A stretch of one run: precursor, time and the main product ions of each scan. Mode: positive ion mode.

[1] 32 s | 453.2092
mz <- c(102.066, 188.068, 193.965, 203.066, 276.144, 390.685, 393.211, 394.216, 451.214, 453.210)
y <- c(1, 1, 1, 1, 1, 1, 7, 2, 26, 100)

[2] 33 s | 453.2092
mz <- c(109.052, 265.139, 283.119, 336.179, 393.212, 394.224, 400.878, 450.243, 451.211, 453.209)
y <- c(1, 1, 1, 1, 5, 1, 1, 1, 23, 100)

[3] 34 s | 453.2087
mz <- c(393.209, 394.202, 450.815, 451.215, 453.210)
y <- c(3, 1, 1, 28, 100)

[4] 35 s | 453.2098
mz <- c(81.036, 178.049, 240.100, 259.145, 287.048, 347.130, 393.207, 451.129, 451.213, 453.208)
y <- c(2, 1, 1, 1, 1, 1, 5, 1, 35, 100)

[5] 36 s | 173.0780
mz <- c(84.089, 128.072, 128.108, 130.965, 131.975, 132.001, 156.098, 163.054, 167.956, 173.080)
y <- c(18, 15, 17, 17, 14, 15, 22, 15, 15, 100)

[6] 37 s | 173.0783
mz <- c(85.064, 90.907, 107.973, 114.049, 130.969, 139.019, 150.015, 154.090, 168.021, 173.077)
y <- c(9, 19, 13, 12, 13, 8, 21, 16, 12, 100)

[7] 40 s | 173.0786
mz <- c(84.959, 128.112, 130.064, 147.000, 148.976, 150.012, 154.944, 155.980, 162.037, 173.078)
y <- c(27, 14, 15, 12, 25, 23, 15, 12, 16, 100)

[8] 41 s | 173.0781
mz <- c(84.963, 102.969, 108.993, 112.065, 116.056, 130.954, 149.942, 150.014, 151.076, 173.080)
y <- c(14, 14, 15, 10, 14, 15, 18, 39, 20, 100)

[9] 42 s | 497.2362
mz <- c(210.102, 219.015, 228.139, 266.039, 271.129, 390.150, 437.238, 493.928, 495.240, 497.235)
y <- c(2, 2, 2, 2, 2, 2, 5, 2, 29, 100)

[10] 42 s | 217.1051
mz <- c(79.053, 111.039, 134.060, 142.941, 144.080, 145.083, 160.908, 182.122, 199.095, 217.105)
y <- c(9, 9, 8, 9, 28, 8, 9, 9, 7, 100)

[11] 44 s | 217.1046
mz <- c(92.903, 97.066, 111.047, 144.087, 152.996, 155.068, 169.954, 181.115, 198.064, 217.105)
y <- c(9, 23, 9, 8, 14, 9, 12, 15, 9, 100)

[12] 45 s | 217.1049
mz <- c(97.063, 143.996, 144.083, 155.070, 173.082, 174.189, 189.048, 203.109, 215.090, 217.104)
y <- c(21, 16, 35, 21, 41, 17, 14, 19, 19, 100)

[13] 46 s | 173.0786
mz <- c(83.931, 86.097, 90.906, 93.074, 121.066, 128.107, 140.013, 148.978, 150.007, 173.077)
y <- c(11, 9, 9, 13, 10, 10, 10, 10, 8, 100)

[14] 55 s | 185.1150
mz <- c(97.968, 112.977, 114.094, 118.943, 121.049, 126.092, 136.955, 160.968, 162.049, 185.113)
y <- c(15, 10, 10, 11, 10, 9, 10, 14, 10, 100)

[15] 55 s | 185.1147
mz <- c(97.968, 117.978, 138.964, 146.959, 152.065, 160.970, 161.972, 162.050, 168.085, 185.114)
y <- c(7, 7, 6, 6, 8, 10, 11, 5, 7, 100)

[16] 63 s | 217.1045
mz <- c(119.083, 129.974, 131.974, 157.961, 173.077, 190.045, 194.077, 199.033, 208.968, 217.106)
y <- c(11, 14, 8, 8, 9, 9, 11, 16, 10, 100)

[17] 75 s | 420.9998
mz <- c(81.035, 124.095, 149.030, 149.134, 221.016, 238.978, 240.979, 380.951, 419.002, 420.997)
y <- c(8, 8, 11, 9, 18, 17, 14, 8, 100, 44)

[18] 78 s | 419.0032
mz <- c(198.995, 208.992, 221.018, 238.983, 241.038, 261.035, 266.106, 328.974, 390.158, 419.007)
y <- c(18, 18, 16, 31, 15, 18, 16, 15, 17, 100)

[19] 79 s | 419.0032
mz <- c(201.055, 204.078, 221.018, 238.982, 241.099, 249.074, 289.103, 311.101, 417.238, 419.002)
y <- c(18, 16, 17, 29, 15, 17, 16, 18, 17, 100)

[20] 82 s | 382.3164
mz <- c(80.053, 156.138, 163.030, 173.996, 183.150, 184.152, 199.127, 231.067, 237.997, 278.865)
y <- c(9, 77, 6, 5, 100, 9, 17, 6, 5, 5)

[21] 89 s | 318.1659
mz <- c(123.081, 168.081, 182.082, 188.022, 247.148, 259.094, 288.094, 301.146, 316.162, 318.168)
y <- c(13, 10, 10, 11, 11, 10, 13, 16, 13, 100)

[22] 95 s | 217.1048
mz <- c(124.054, 146.998, 152.936, 156.136, 192.970, 193.048, 203.012, 215.087, 217.105)
y <- c(9, 8, 5, 8, 9, 8, 13, 8, 100)

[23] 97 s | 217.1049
mz <- c(86.097, 130.068, 133.930, 152.012, 169.943, 173.072, 187.920, 212.047, 217.104)
y <- c(13, 17, 25, 11, 11, 5, 16, 14, 100)

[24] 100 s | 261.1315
mz <- c(81.071, 85.030, 96.093, 217.126, 224.060, 236.068, 236.878, 236.950, 239.017, 261.129)
y <- c(12, 11, 13, 10, 11, 9, 11, 11, 10, 100)

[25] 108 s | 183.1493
mz <- c(81.071, 88.954, 90.951, 97.969, 113.963, 141.956, 156.138, 159.970, 177.975, 183.148)
y <- c(10, 8, 11, 18, 50, 27, 62, 100, 18, 50)

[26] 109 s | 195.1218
mz <- c(84.081, 117.997, 128.986, 135.042, 138.065, 149.019, 153.962, 176.974, 195.118)
y <- c(43, 35, 29, 74, 25, 13, 34, 23, 100)

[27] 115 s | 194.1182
mz <- c(109.085, 135.043, 180.961, 194.118)
y <- c(8, 25, 9, 100)

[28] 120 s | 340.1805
mz <- c(87.044, 89.059, 123.023, 252.085, 283.102, 308.961, 338.118, 338.180, 338.668, 340.177)
y <- c(12, 7, 10, 10, 7, 8, 11, 11, 8, 100)

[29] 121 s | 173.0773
mz <- c(84.959, 126.989, 128.020, 130.964, 135.116, 144.963, 149.942, 150.008, 167.949, 173.077)
y <- c(10, 10, 10, 10, 14, 10, 11, 10, 12, 100)

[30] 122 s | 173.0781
mz <- c(84.961, 114.079, 122.019, 128.105, 131.928, 131.957, 132.977, 148.978, 150.014, 173.076)
y <- c(29, 5, 10, 9, 7, 19, 10, 27, 47, 100)

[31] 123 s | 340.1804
mz <- c(97.103, 145.108, 152.086, 177.110, 238.151, 260.893, 316.169, 338.178, 338.354, 340.179)
y <- c(5, 6, 5, 6, 5, 6, 7, 6, 5, 100)

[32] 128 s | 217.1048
mz <- c(83.085, 113.961, 115.961, 166.965, 190.975, 192.962, 194.940, 203.060, 206.939, 217.107)
y <- c(7, 8, 8, 7, 8, 12, 9, 10, 12, 100)

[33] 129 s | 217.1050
mz <- c(139.009, 151.941, 206.028, 217.108)
y <- c(14, 9, 10, 100)

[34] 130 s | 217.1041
mz <- c(150.969, 174.941, 187.913, 195.943, 198.157, 201.943, 217.102)
y <- c(9, 15, 3, 12, 10, 8, 100)

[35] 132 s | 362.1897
mz <- c(89.059, 113.098, 125.057, 133.088, 203.116, 204.036, 337.142, 353.152, 360.188, 362.192)
y <- c(9, 6, 6, 9, 5, 6, 5, 4, 9, 100)

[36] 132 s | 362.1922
mz <- c(89.060, 133.085, 144.072, 155.066, 167.087, 216.037, 221.107, 239.155, 360.685, 362.191)
y <- c(16, 8, 6, 5, 5, 5, 5, 5, 5, 100)

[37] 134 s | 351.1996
mz <- c(89.059, 133.085, 134.090, 136.075, 144.074, 155.100, 166.088, 177.115, 178.116, 188.106)
y <- c(100, 77, 22, 36, 43, 18, 35, 93, 25, 18)

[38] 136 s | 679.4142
mz <- c(89.060, 131.071, 133.085, 175.098, 177.112, 178.117, 221.137, 353.219, 645.384, 679.413)
y <- c(100, 23, 62, 9, 12, 9, 13, 11, 8, 16)

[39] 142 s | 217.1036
mz <- c(107.053, 113.962, 129.063, 135.117, 172.963, 199.162, 217.104)
y <- c(15, 5, 9, 12, 11, 9, 100)

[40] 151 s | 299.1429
mz <- c(107.055, 148.081, 150.090, 159.969, 200.129, 201.995, 216.096, 283.162, 297.125, 299.145)
y <- c(15, 16, 18, 20, 26, 15, 15, 21, 21, 100)

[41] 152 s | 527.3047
mz <- c(89.060, 133.085, 144.078, 166.090, 177.112, 188.104, 412.321, 510.291, 524.271, 525.293)
y <- c(100, 78, 42, 35, 54, 18, 18, 22, 17, 17)

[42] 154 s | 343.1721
mz <- c(165.065, 180.133, 187.101, 190.065, 217.074, 230.113, 244.120, 341.156, 341.201, 343.172)
y <- c(7, 5, 5, 6, 5, 8, 5, 12, 9, 100)

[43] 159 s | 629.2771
mz <- c(87.044, 89.059, 133.085, 145.102, 177.114, 267.110, 626.343, 626.843, 627.345, 629.280)
y <- c(5, 15, 9, 3, 6, 5, 6, 3, 4, 100)

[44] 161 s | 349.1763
mz <- c(93.071, 151.112, 215.078, 227.083, 229.132, 243.113, 257.128, 285.123, 303.131, 304.136)
y <- c(27, 22, 20, 15, 26, 19, 64, 32, 100, 17)

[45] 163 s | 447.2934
mz <- c(87.042, 89.059, 124.081, 133.088, 145.103, 177.111, 269.117, 445.203, 445.278, 447.292)
y <- c(2, 5, 1, 3, 2, 1, 2, 2, 14, 100)

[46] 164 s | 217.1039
mz <- c(86.094, 102.091, 109.100, 118.076, 134.988, 161.016, 166.952, 168.172, 170.050, 217.103)
y <- c(13, 15, 17, 12, 13, 15, 12, 12, 12, 100)

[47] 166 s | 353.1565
mz <- c(189.168, 207.094, 239.114, 292.214, 293.142, 294.138, 351.150, 351.192, 351.217, 353.156)
y <- c(15, 12, 13, 11, 62, 16, 12, 21, 15, 100)

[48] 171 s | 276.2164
mz <- c(87.045, 95.087, 139.113, 142.018, 155.972, 173.129, 217.126, 218.108, 256.101, 276.217)
y <- c(100, 11, 7, 5, 5, 5, 5, 5, 8, 63)

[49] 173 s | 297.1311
mz <- c(95.086, 135.120, 153.128, 175.112, 235.128, 236.133, 237.109, 238.114, 295.150, 297.130)
y <- c(16, 4, 6, 5, 21, 5, 23, 4, 74, 100)

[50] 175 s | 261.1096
mz <- c(95.084, 132.053, 138.129, 139.073, 182.095, 183.090, 214.216, 229.145, 244.178, 261.110)
y <- c(11, 9, 8, 10, 8, 8, 9, 10, 8, 100)

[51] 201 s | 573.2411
mz <- c(250.103, 275.105, 278.134, 288.116, 290.133, 292.150, 316.110, 438.207, 464.189, 573.239)
y <- c(32, 18, 14, 15, 64, 19, 14, 43, 13, 100)

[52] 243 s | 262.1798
mz <- c(132.080, 154.060, 172.072, 173.084, 214.119, 229.145, 230.146, 244.171, 245.171, 262.178)
y <- c(3, 3, 3, 7, 4, 34, 11, 79, 6, 100)

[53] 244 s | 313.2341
mz <- c(112.075, 115.054, 135.045, 141.070, 169.063, 197.059, 199.075, 227.070, 293.206, 313.233)
y <- c(11, 4, 6, 14, 12, 4, 4, 21, 9, 100)

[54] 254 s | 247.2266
mz <- c(85.100, 89.061, 90.064, 99.121, 107.068, 108.077, 109.102, 124.079, 141.064, 205.136)
y <- c(35, 100, 11, 11, 95, 9, 19, 10, 9, 10)

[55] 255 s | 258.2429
mz <- c(90.056, 96.088, 161.135, 179.144, 212.236, 230.248, 231.250, 240.230, 241.273, 258.243)
y <- c(1, 1, 2, 1, 3, 19, 2, 12, 1, 100)

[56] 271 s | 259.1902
mz <- c(83.047, 88.075, 101.059, 102.065, 109.067, 111.042, 129.053, 147.064, 185.117, 257.252)
y <- c(9, 6, 41, 13, 9, 36, 100, 46, 39, 8)

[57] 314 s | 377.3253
mz <- c(89.060, 99.118, 107.071, 133.087, 134.085, 151.096, 177.113, 183.209, 195.122, 377.329)
y <- c(100, 13, 10, 47, 10, 10, 16, 9, 45, 19)

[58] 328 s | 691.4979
mz <- c(89.060, 184.072, 283.264, 691.498)
y <- c(1, 1, 12, 100)

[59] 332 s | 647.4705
mz <- c(89.061, 133.085, 283.263, 647.471)
y <- c(1, 1, 18, 100)

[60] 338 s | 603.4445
mz <- c(89.061, 133.085, 147.117, 283.264, 311.293, 363.163, 543.381, 544.384, 601.394, 603.447)
y <- c(3, 6, 3, 11, 4, 5, 5, 3, 63, 100)

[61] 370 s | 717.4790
mz <- c(129.072, 133.096, 311.291, 312.298, 407.186, 408.193, 433.211, 659.473, 660.475, 717.476)
y <- c(2, 1, 2, 2, 3, 1, 2, 8, 3, 100)

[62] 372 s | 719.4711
mz <- c(81.069, 149.133, 311.294, 659.466, 717.475, 719.469)
y <- c(2, 4, 4, 4, 70, 100)

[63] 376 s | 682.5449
mz <- c(89.061, 133.085, 177.109, 311.294, 312.297, 313.302, 637.484, 638.495, 682.547)
y <- c(7, 5, 5, 100, 16, 3, 9, 5, 85)

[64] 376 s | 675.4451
mz <- c(184.072, 275.113, 311.296, 363.163, 615.439, 673.451, 675.445)
y <- c(2, 1, 2, 1, 2, 43, 100)

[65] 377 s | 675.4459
mz <- c(175.133, 217.199, 311.293, 672.563, 673.450, 675.445)
y <- c(1, 1, 1, 2, 35, 100)

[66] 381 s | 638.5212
mz <- c(89.059, 133.086, 311.295, 312.297, 593.455, 594.466, 638.521)
y <- c(6, 7, 100, 21, 10, 4, 89)

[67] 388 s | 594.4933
mz <- c(95.087, 133.087, 177.110, 311.294, 312.296, 549.438, 591.384, 592.394, 592.462, 594.493)
y <- c(5, 7, 4, 100, 21, 4, 9, 7, 4, 65)

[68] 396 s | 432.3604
mz <- c(98.985, 150.070, 151.075, 152.079, 164.078, 191.109, 311.295, 413.337, 414.348, 415.353)
y <- c(7, 13, 51, 13, 6, 14, 9, 5, 100, 32)

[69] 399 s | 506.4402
mz <- c(83.085, 109.103, 133.106, 225.122, 283.263, 311.120, 311.296, 312.299, 397.388, 504.290)
y <- c(6, 5, 6, 5, 18, 5, 100, 15, 5, 5)

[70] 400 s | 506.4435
mz <- c(142.027, 165.055, 177.120, 266.756, 283.263, 311.294, 312.299, 340.324, 369.340, 506.443)
y <- c(8, 5, 5, 6, 17, 100, 24, 5, 7, 16)

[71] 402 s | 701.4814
mz <- c(86.097, 125.000, 156.101, 184.073, 185.081, 311.296, 312.300, 701.480)
y <- c(2, 4, 2, 52, 3, 4, 2, 100)

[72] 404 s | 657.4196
mz <- c(87.044, 102.056, 311.296, 319.141, 415.358, 585.400, 586.403, 587.412, 655.464, 657.420)
y <- c(2, 2, 3, 4, 3, 25, 3, 3, 3, 100)

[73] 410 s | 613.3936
mz <- c(99.079, 117.091, 275.108, 303.100, 311.300, 371.367, 541.371, 542.373, 543.373, 613.393)
y <- c(1, 2, 5, 1, 2, 2, 19, 8, 2, 100)

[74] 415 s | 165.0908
mz <- c(81.070, 119.083, 122.075, 137.095, 165.092)
y <- c(13, 12, 7, 25, 100)

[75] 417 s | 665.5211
mz <- c(89.060, 339.325, 340.331, 341.332)
y <- c(11, 100, 24, 5)

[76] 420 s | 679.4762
mz <- c(81.070, 83.085, 93.072, 121.104, 311.289, 339.319, 538.519, 539.520, 676.416, 679.475)
y <- c(3, 2, 2, 2, 4, 8, 18, 2, 3, 100)

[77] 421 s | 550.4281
mz <- c(225.125, 311.294, 312.297, 550.434)
y <- c(3, 100, 17, 6)

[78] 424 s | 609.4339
mz <- c(109.100, 165.090, 276.159, 309.279, 311.293, 322.166, 547.393, 606.441, 607.418, 609.432)
y <- c(3, 5, 4, 3, 11, 7, 2, 11, 35, 100)

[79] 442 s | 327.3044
mz <- c(131.087, 157.111, 173.131, 185.136, 201.162, 213.164, 215.174, 271.240, 283.249, 327.307)
y <- c(44, 17, 37, 27, 18, 16, 23, 26, 22, 100)

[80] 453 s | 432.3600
mz <- c(98.984, 116.995, 164.083, 191.106, 432.361)
y <- c(100, 10, 4, 11, 5)

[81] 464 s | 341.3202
mz <- c(98.108, 131.086, 133.096, 145.099, 156.096, 159.116, 187.147, 215.185, 243.213, 341.323)
y <- c(13, 28, 12, 29, 12, 17, 19, 12, 17, 100)

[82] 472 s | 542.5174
mz <- c(83.086, 95.087, 97.101, 165.090, 252.267, 270.279, 506.491, 524.504, 525.506, 542.518)
y <- c(8, 8, 10, 9, 22, 31, 17, 100, 23, 54)

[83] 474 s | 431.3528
mz <- c(98.984, 116.995, 151.076, 165.091, 167.071, 207.103, 431.350)
y <- c(100, 10, 4, 3, 12, 3, 18)

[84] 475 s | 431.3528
mz <- c(98.984, 116.995, 165.090, 167.070, 431.351)
y <- c(100, 9, 6, 11, 22)

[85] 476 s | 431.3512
mz <- c(85.101, 98.984, 116.994, 151.075, 165.092, 167.069, 431.351)
y <- c(4, 100, 7, 3, 4, 12, 23)

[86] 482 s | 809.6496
mz <- c(184.074, 264.268, 283.262, 284.271, 311.295, 312.298, 794.687, 805.705, 806.701, 809.647)
y <- c(3, 5, 6, 2, 3, 2, 2, 2, 2, 100)

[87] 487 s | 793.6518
mz <- c(117.089, 283.262, 284.265, 285.271, 286.270, 309.277, 311.294, 312.296, 313.299, 793.654)
y <- c(1, 5, 6, 3, 1, 1, 11, 9, 4, 100)

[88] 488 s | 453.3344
mz <- c(98.983, 172.063, 187.037, 188.040, 205.047, 453.332)
y <- c(18, 3, 100, 13, 11, 83)

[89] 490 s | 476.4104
mz <- c(98.984, 116.995, 151.074, 167.070, 431.351, 432.359)
y <- c(100, 13, 6, 12, 26, 8)

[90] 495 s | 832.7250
mz <- c(117.089, 199.168, 200.170, 227.197, 283.264, 284.270, 311.295, 312.297, 830.659, 832.723)
y <- c(3, 20, 3, 4, 25, 3, 45, 6, 3, 100)

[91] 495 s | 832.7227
mz <- c(98.984, 108.089, 199.169, 200.170, 283.263, 309.276, 311.295, 312.296, 399.362, 832.726)
y <- c(4, 4, 19, 4, 17, 4, 45, 4, 4, 100)

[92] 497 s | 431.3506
mz <- c(98.984, 116.995, 137.060, 151.075, 165.090, 167.072, 191.107, 207.100, 429.373, 431.352)
y <- c(100, 7, 6, 6, 27, 25, 5, 8, 37, 32)

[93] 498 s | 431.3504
mz <- c(98.984, 116.994, 151.075, 165.091, 167.070, 191.107, 205.121, 207.101, 429.371, 431.352)
y <- c(100, 12, 5, 31, 26, 4, 5, 4, 33, 36)

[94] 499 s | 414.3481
mz <- c(122.070, 150.069, 151.076, 152.075, 189.088, 191.106, 192.110, 205.124, 412.376, 414.349)
y <- c(7, 15, 100, 6, 8, 15, 6, 6, 10, 79)

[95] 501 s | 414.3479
mz <- c(95.084, 123.081, 125.129, 150.063, 151.073, 177.094, 191.104, 192.110, 412.360, 414.348)
y <- c(18, 16, 12, 15, 49, 12, 26, 15, 19, 100)

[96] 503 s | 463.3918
mz <- c(85.101, 98.984, 116.994, 165.089, 208.108, 314.213, 461.384, 463.390)
y <- c(4, 100, 11, 4, 3, 3, 15, 5)

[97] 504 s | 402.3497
mz <- c(121.063, 136.050, 137.059, 138.067, 150.069, 151.068, 163.076, 177.090, 178.097, 402.349)
y <- c(6, 7, 47, 14, 9, 4, 7, 20, 7, 100)

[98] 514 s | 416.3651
mz <- c(123.081, 135.082, 150.064, 151.075, 152.080, 176.081, 177.094, 191.104, 205.122, 416.365)
y <- c(7, 3, 8, 100, 11, 4, 8, 15, 10, 63)

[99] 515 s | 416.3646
mz <- c(122.072, 123.079, 135.080, 150.068, 151.075, 152.079, 177.090, 191.106, 205.122, 416.364)
y <- c(4, 7, 4, 18, 100, 9, 8, 20, 7, 98)

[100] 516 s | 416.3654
mz <- c(123.079, 135.079, 150.068, 151.075, 152.080, 164.085, 177.090, 191.107, 205.123, 416.365)
y <- c(14, 4, 10, 96, 5, 3, 8, 19, 4, 100)

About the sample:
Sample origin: Homo sapiens
Instrument: maXis
Preparation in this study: Fecal extracts analysed by untargeted LC-MS/MS on a Bruker maXis qTOF mass spectrometer.
Material: feces
Plant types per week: fewer than 5
Method: maXis qTOF LC-MS/MS
Project: Feature-Based Molecular Networking Workshop - American Gut subset with metadata for plant consumption
